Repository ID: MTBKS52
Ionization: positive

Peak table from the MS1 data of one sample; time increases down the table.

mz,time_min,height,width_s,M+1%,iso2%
563.526,17.06,1.9e1,4,-,-
707.487,17.06,9.2e0,6,-,-
139.981,17.06,9.1e0,6,-,-
564.541,17.07,3.1e1,3,-,-
608.618,17.07,2.8e1,5,-,-
630.600,17.07,2.6e1,3,-,-
554.557,17.07,2.3e1,4,-,-
226.951,17.07,1.8e1,5,-,-
550.524,17.08,3.3e1,4,-,-
644.601,17.08,2.6e1,6,-,-
217.109,17.08,2.2e1,9,-,-
399.319,17.08,1.9e1,6,-,-
616.594,17.08,1.8e1,6,-,-
715.660,17.08,8.1e0,6,-,-
171.153,17.08,7.1e0,4,-,-
566.574,17.09,3.8e1,13,-,-
103.961,17.09,2.5e1,9,-,-
553.535,17.09,2.1e1,3,-,-
766.554,17.09,1.5e1,2,-,-
506.483,17.09,1.5e1,4,-,-
575.403,17.09,1.5e1,5,-,-
484.486,17.09,9.5e0,6,-,-
648.634,17.10,3.4e1,7,-,-
595.600,17.10,2.3e1,12,-,-
443.337,17.10,2.2e1,3,-,-
631.588,17.10,1.5e1,4,-,-
632.610,17.11,3.6e1,6,-,-
634.638,17.11,3.5e1,5,-,-
582.594,17.11,3.5e1,10,-,-
526.531,17.11,2.0e1,3,-,-
736.546,17.11,1.8e1,5,65,-
427.276,17.11,1.0e1,6,-,-
770.738,17.11,6.1e0,4,-,-
273.172,17.12,4.1e1,5,-,-
620.603,17.12,3.7e1,8,-,-
680.489,17.12,2.3e1,4,-,-
111.019,17.12,1.9e1,9,-,-
560.509,17.12,1.8e1,6,-,-
742.489,17.12,1.5e1,3,-,-
147.937,17.12,1.4e1,3,-,-
622.628,17.12,4.7e1,11,-,-
580.578,17.12,4.3e1,16,-,-
578.561,17.12,4.0e1,7,-,-
621.606,17.12,2.5e1,2,-,-
650.669,17.13,3.0e1,4,-,-
408.342,17.13,1.2e1,3,-,-
594.594,17.14,4.3e1,8,-,-
554.573,17.14,3.1e1,5,-,-
657.610,17.14,9.1e0,4,-,-
438.402,17.14,9.1e0,6,-,-
602.559,17.15,2.4e1,11,-,-
589.534,17.15,1.4e1,5,-,-
677.663,17.15,1.1e1,2,-,-
112.080,17.15,8.1e0,5,-,-
610.629,17.16,4.1e1,9,-,-
576.554,17.16,3.2e1,7,-,-
646.628,17.16,2.9e1,11,-,-
617.582,17.16,1.6e1,4,-,-
525.528,17.16,1.1e1,7,-,-
687.643,17.16,1.0e1,6,-,-
504.442,17.16,9.3e0,5,-,-
282.218,17.16,7.1e0,5,-,-
582.584,17.17,3.1e1,5,-,-
698.225,17.17,2.3e1,3,-,-
686.210,17.17,1.8e1,6,-,-
706.728,17.17,1.5e1,6,-,-
641.633,17.17,9.1e0,3,-,-
500.510,17.17,6.1e0,4,-,-
590.569,17.17,2.8e1,4,-,-
536.513,17.17,2.7e1,17,-,-
644.591,17.17,1.8e1,4,-,-
700.235,17.17,1.1e1,3,-,-
671.620,17.17,7.9e0,4,-,-
413.266,17.18,4.1e1,3,-,-
550.538,17.18,3.5e1,11,-,-
568.570,17.18,3.4e1,10,-,-
554.557,17.18,3.3e1,5,-,-
158.966,17.18,3.1e1,6,-,-
624.643,17.18,2.6e1,6,-,-
419.315,17.18,2.6e1,10,-,-
685.219,17.18,2.0e1,4,-,-
549.517,17.18,2.0e1,8,-,-
136.020,17.18,9.2e0,5,-,-
259.149,17.18,8.1e0,9,-,-
102.128,17.19,4.5e1,17,-,-
592.587,17.19,4.3e1,9,-,-
146.983,17.19,4.2e1,14,-,-
575.417,17.19,2.8e1,5,-,-
526.417,17.19,1.5e1,4,-,-
643.600,17.19,1.2e1,6,-,-
112.088,17.19,1.1e1,4,-,-
514.535,17.19,1.0e1,3,-,-
698.214,17.20,2.4e1,4,60,71
614.555,17.20,2.2e1,4,-,-
716.699,17.20,1.8e1,5,-,-
603.550,17.20,1.7e1,8,-,-
562.538,17.21,3.4e1,11,-,-
265.966,17.21,3.1e1,4,-,-
666.688,17.21,2.3e1,4,-,-
621.609,17.21,2.0e1,5,-,-
561.508,17.21,2.0e1,7,-,-
553.548,17.21,1.5e1,4,-,-
527.559,17.21,1.1e1,4,-,-
648.640,17.22,3.9e1,8,-,-
182.189,17.22,3.3e1,9,-,-
618.600,17.22,3.2e1,2,-,-
537.527,17.22,2.4e1,6,-,-
616.587,17.22,2.3e1,7,-,-
551.527,17.22,2.0e1,8,-,-
508.491,17.22,1.9e1,6,-,-
535.508,17.22,1.7e1,4,-,-
400.322,17.22,1.2e1,3,-,-
540.550,17.23,2.3e1,6,-,-
548.515,17.23,2.3e1,4,-,-
608.611,17.23,4.8e1,4,-,-
487.365,17.23,4.2e1,4,-,-
688.668,17.23,2.0e1,5,-,-
572.519,17.23,1.7e1,3,-,-
105.952,17.23,1.1e1,4,-,-
662.658,17.24,2.9e1,10,-,-
217.104,17.24,2.8e1,4,-,-
653.654,17.24,1.1e1,5,-,-
339.349,17.25,4.7e1,8,-,-
399.308,17.25,4.6e1,4,-,-
650.659,17.25,3.3e1,7,-,-
632.611,17.25,3.3e1,5,-,-
604.579,17.25,3.2e1,7,-,-
628.563,17.25,2.6e1,6,-,-
589.553,17.25,1.5e1,7,-,-
615.568,17.25,1.4e1,5,-,-
488.377,17.25,1.3e1,5,-,-
520.496,17.25,1.2e1,4,-,-
703.702,17.25,1.1e1,4,-,-
578.567,17.26,4.5e1,14,-,-
526.552,17.26,2.4e1,6,-,-
663.463,17.26,1.8e1,4,-,-
413.264,17.27,3.1e1,5,-,-
217.110,17.27,3.0e1,3,-,-
265.968,17.27,2.6e1,6,-,-
129.988,17.27,1.7e1,10,-,-
611.629,17.27,1.6e1,3,-,-
301.152,17.27,1.6e1,3,-,-
496.491,17.27,1.2e1,3,-,-
596.603,17.28,3.5e1,6,-,-
554.568,17.28,2.7e1,4,-,-
672.641,17.28,2.1e1,9,-,-
545.463,17.28,1.4e1,3,-,-
124.091,17.28,8.1e0,5,-,-
443.339,17.29,4.1e1,9,-,-
355.288,17.29,2.9e1,8,-,-
103.955,17.29,2.1e1,6,-,-
581.575,17.29,1.9e1,3,-,-
600.547,17.29,1.6e1,4,-,-
584.599,17.29,1.5e1,4,-,-
544.466,17.29,1.3e1,7,-,-
646.616,17.30,3.1e1,5,-,-
590.572,17.30,3.1e1,5,-,-
560.511,17.30,2.2e1,7,-,-
570.584,17.30,1.8e1,5,-,-
685.629,17.30,1.0e1,4,-,-
520.485,17.31,1.7e1,5,-,-
704.708,17.31,1.6e1,4,-,-
598.617,17.32,1.5e1,6,-,-
559.492,17.32,1.4e1,7,-,-
527.435,17.32,1.3e1,3,-,-
620.450,17.32,9.1e0,4,-,-
504.443,17.32,8.1e0,5,-,-
725.692,17.32,7.1e0,2,-,-
608.618,17.33,4.3e1,5,-,-
540.543,17.33,3.1e1,7,-,-
593.579,17.33,2.7e1,9,-,-
102.092,17.33,1.4e1,6,-,-
111.016,17.33,1.4e1,5,-,-
528.559,17.33,1.2e1,3,-,-
112.091,17.33,1.2e1,10,-,-
273.174,17.34,4.1e1,7,-,-
146.981,17.34,3.9e1,5,-,-
576.553,17.34,3.2e1,5,-,-
553.550,17.34,2.0e1,5,-,-
587.530,17.34,1.9e1,4,-,-
519.476,17.34,8.1e0,5,-,-
141.962,17.34,7.1e0,6,-,-
548.508,17.34,3.3e1,7,-,-
646.635,17.34,2.9e1,3,-,-
304.975,17.34,1.6e1,4,-,-
684.666,17.34,1.1e1,3,-,-
751.530,17.34,9.1e0,4,-,-
557.461,17.34,8.3e0,4,-,-
550.526,17.35,3.0e1,5,-,-
621.624,17.35,1.6e1,5,-,-
644.610,17.36,3.4e1,4,-,-
413.272,17.36,3.3e1,6,-,-
265.965,17.36,3.3e1,6,-,-
215.130,17.36,2.7e1,9,-,-
158.970,17.36,2.0e1,3,-,-
571.497,17.36,1.7e1,5,-,-
688.683,17.36,1.7e1,8,-,-
625.643,17.36,1.7e1,5,-,-
552.556,17.37,3.7e1,7,-,-
678.678,17.37,2.0e1,4,-,-
623.637,17.37,1.7e1,5,-,-
541.563,17.37,1.4e1,6,-,-
692.687,17.37,1.3e1,4,-,-
124.092,17.37,1.2e1,5,-,-
653.682,17.37,8.7e0,5,-,-
217.108,17.38,2.9e1,8,-,-
675.664,17.38,1.8e1,4,-,-
326.873,17.38,1.5e1,6,-,-
564.551,17.39,4.1e1,19,-,-
103.956,17.39,2.3e1,6,-,-
508.493,17.39,1.9e1,5,-,-
506.462,17.39,1.5e1,4,-,-
721.568,17.39,1.5e1,6,-,-
149.018,17.39,6.1e0,6,-,-
576.549,17.39,3.9e1,13,-,-
562.530,17.39,3.5e1,12,-,-
620.605,17.39,3.4e1,8,-,-
590.553,17.39,3.2e1,8,-,-
554.570,17.39,2.5e1,6,-,-
688.668,17.40,2.5e1,3,-,-
548.517,17.40,2.4e1,4,-,-
537.513,17.40,2.1e1,5,-,-
526.536,17.40,2.0e1,6,-,-
702.700,17.40,1.9e1,4,-,-
525.543,17.40,1.4e1,3,-,-
663.676,17.40,1.3e1,5,-,-
667.698,17.40,1.2e1,3,-,-
610.632,17.41,3.3e1,6,-,-
660.645,17.41,3.2e1,3,-,-
618.595,17.42,2.7e1,7,-,-
563.528,17.42,2.3e1,7,-,-
619.613,17.42,1.8e1,4,-,-
510.501,17.42,1.8e1,3,-,-
539.539,17.42,1.7e1,4,-,-
170.099,17.42,1.1e1,6,-,-
507.469,17.42,8.7e0,3,-,-
606.593,17.43,4.4e1,26,-,-
676.677,17.43,2.3e1,8,-,-
111.020,17.43,1.7e1,12,-,-
528.538,17.43,1.1e1,2,-,-
659.632,17.43,1.1e1,4,-,-
578.574,17.44,2.6e1,3,-,-
498.492,17.44,1.9e1,4,-,-
707.497,17.44,1.1e1,5,-,-
527.534,17.44,1.0e1,4,-,-
550.534,17.45,3.8e1,7,-,-
511.504,17.45,1.7e1,8,-,-
526.417,17.45,9.8e0,2,-,-
103.130,17.45,5.6e0,4,-,-
538.536,17.45,3.1e1,8,-,-
690.680,17.45,2.2e1,7,-,-
129.988,17.45,2.1e1,8,-,-
546.505,17.45,1.8e1,7,-,-
607.607,17.45,1.8e1,4,-,-
147.932,17.45,1.2e1,4,-,-
136.023,17.45,8.1e0,4,-,-
650.661,17.46,3.3e1,4,-,-
158.962,17.46,2.6e1,5,-,-
630.587,17.46,1.8e1,5,-,-
644.609,17.47,3.3e1,5,-,-
554.557,17.47,3.0e1,7,-,-
487.360,17.47,2.3e1,11,-,-
535.506,17.47,1.6e1,9,-,-
633.618,17.47,1.6e1,4,-,-
489.417,17.47,6.1e0,4,-,-
596.615,17.48,3.1e1,6,-,-
647.626,17.48,1.8e1,5,-,-
640.570,17.48,1.8e1,5,-,-
654.582,17.48,1.8e1,5,-,-
146.983,17.49,3.6e1,9,-,-
534.499,17.49,2.6e1,5,-,-
355.287,17.49,1.8e1,6,-,-
560.527,17.49,1.7e1,4,-,-
691.684,17.49,1.5e1,5,-,-
528.552,17.49,9.7e0,7,-,-
217.110,17.50,2.7e1,8,-,-
623.637,17.50,2.2e1,4,-,-
651.649,17.50,1.5e1,5,-,-
105.953,17.50,1.1e1,11,-,-
676.663,17.50,2.9e1,5,-,-
595.602,17.50,2.3e1,5,-,-
591.565,17.50,1.9e1,3,-,-
651.665,17.50,1.8e1,5,-,-
548.516,17.51,3.0e1,5,-,-
537.515,17.51,1.3e1,5,-,-
645.631,17.51,1.2e1,5,-,-
608.614,17.52,4.4e1,5,54,-
566.557,17.52,3.8e1,9,-,-
552.549,17.52,3.4e1,5,-,-
102.091,17.52,1.9e1,3,-,-
539.534,17.52,1.6e1,4,-,-
648.653,17.53,3.5e1,3,-,-
661.635,17.53,2.5e1,6,-,-
617.591,17.53,1.3e1,3,-,-
362.928,17.53,1.1e1,3,-,-
130.158,17.53,9.1e0,5,-,-
754.705,17.53,6.7e0,4,-,-
592.576,17.54,3.9e1,8,-,-
632.609,17.54,3.2e1,4,-,-
624.643,17.54,3.0e1,6,-,-
645.609,17.54,1.4e1,4,-,-
136.025,17.54,8.1e0,2,-,-
245.136,17.54,5.1e0,4,-,-
273.168,17.55,4.0e1,9,-,-
550.540,17.55,3.2e1,3,-,-
565.549,17.55,2.5e1,11,-,-
549.515,17.55,1.9e1,5,-,-
642.596,17.55,1.7e1,4,-,-
545.492,17.55,1.5e1,5,-,-
112.088,17.55,1.2e1,12,-,-
710.657,17.55,7.6e0,5,-,-
579.571,17.56,2.4e1,3,-,-
581.590,17.56,1.5e1,3,-,-
662.649,17.56,2.9e1,6,-,-
646.624,17.56,2.2e1,6,-,-
716.676,17.56,1.7e1,6,-,-
556.586,17.56,1.5e1,3,-,-
680.659,17.56,1.2e1,5,-,-
590.568,17.57,3.3e1,3,-,-
182.191,17.57,3.0e1,6,-,-
618.602,17.57,3.0e1,4,-,-
676.684,17.57,2.2e1,4,-,-
651.646,17.58,1.8e1,7,-,-
730.708,17.58,1.0e1,6,-,-
145.987,17.59,3.0e1,5,-,-
600.550,17.59,1.7e1,4,-,-
593.606,17.59,1.4e1,4,-,-
147.985,17.60,2.1e1,5,-,-
542.573,17.60,1.2e1,6,-,-
548.524,17.61,2.2e1,4,-,-
658.631,17.61,2.0e1,4,-,-
666.827,17.61,1.8e1,6,-,-
215.126,17.61,1.8e1,3,-,-
721.587,17.61,1.3e1,11,-,-
547.513,17.61,1.1e1,4,-,-
326.876,17.61,2.4e1,7,-,-
773.817,17.61,8.1e0,5,-,-
507.476,17.61,7.7e0,4,-,-
870.763,17.62,1.6e1,8,-,-
526.530,17.62,1.3e1,3,-,-
632.619,17.63,3.5e1,4,-,-
770.841,17.63,2.7e1,4,-,-
630.592,17.63,2.4e1,5,-,-
678.699,17.63,1.9e1,4,-,-
686.656,17.63,1.7e1,6,-,-
190.986,17.63,1.4e1,5,-,-
706.712,17.63,1.3e1,4,-,-
634.884,17.64,3.3e1,8,-,-
690.701,17.64,2.0e1,6,-,-
673.893,17.64,1.6e1,3,-,-
675.663,17.64,1.3e1,7,-,-
620.605,17.65,3.7e1,7,-,-
838.827,17.65,2.7e1,3,-,-
714.693,17.65,1.1e1,3,-,-
606.604,17.66,4.7e1,18,-,-
401.939,17.66,2.2e1,8,-,-
242.921,17.66,1.8e1,4,-,-
523.499,17.66,1.5e1,4,-,-
974.813,17.66,1.4e1,4,-,-
531.414,17.66,1.4e1,3,-,-
902.705,17.66,1.2e1,2,-,-
606.595,17.67,4.1e1,12,-,-
552.544,17.67,3.6e1,5,-,-
564.548,17.67,3.2e1,6,-,-
510.500,17.67,2.6e1,10,-,-
802.797,17.67,2.0e1,8,-,-
614.543,17.67,1.6e1,4,-,-
173.089,17.67,9.8e0,3,-,-
469.935,17.67,2.9e1,6,-,-
664.671,17.67,2.4e1,7,-,-
547.490,17.67,1.6e1,4,-,-
532.480,17.67,1.4e1,6,-,-
648.641,17.68,4.1e1,10,-,-
636.640,17.68,3.9e1,14,-,-
809.863,17.68,2.0e1,4,-,-
537.509,17.68,2.0e1,4,-,-
512.518,17.68,1.7e1,4,-,-
504.450,17.68,1.2e1,7,-,-
544.485,17.68,1.0e1,4,-,-
650.656,17.69,3.7e1,4,-,-
550.525,17.69,3.1e1,3,-,-
611.605,17.69,2.2e1,4,-,-
639.661,17.69,1.7e1,4,-,-
542.548,17.69,1.5e1,5,-,-
526.526,17.70,2.9e1,7,-,-
658.617,17.70,2.3e1,5,-,-
676.664,17.70,2.2e1,4,-,-
452.398,17.70,9.8e0,5,-,-
456.843,17.70,8.1e0,3,-,-
273.168,17.71,3.2e1,11,-,-
582.592,17.71,3.2e1,19,-,-
567.566,17.71,2.1e1,5,-,-
533.474,17.71,1.7e1,5,-,-
484.487,17.71,1.4e1,4,-,-
242.936,17.71,9.9e0,5,-,-
393.305,17.71,8.1e0,4,-,-
580.583,17.72,3.9e1,9,-,-
129.988,17.72,3.4e1,11,-,-
540.547,17.72,2.3e1,8,-,-
462.854,17.72,2.2e1,8,-,-
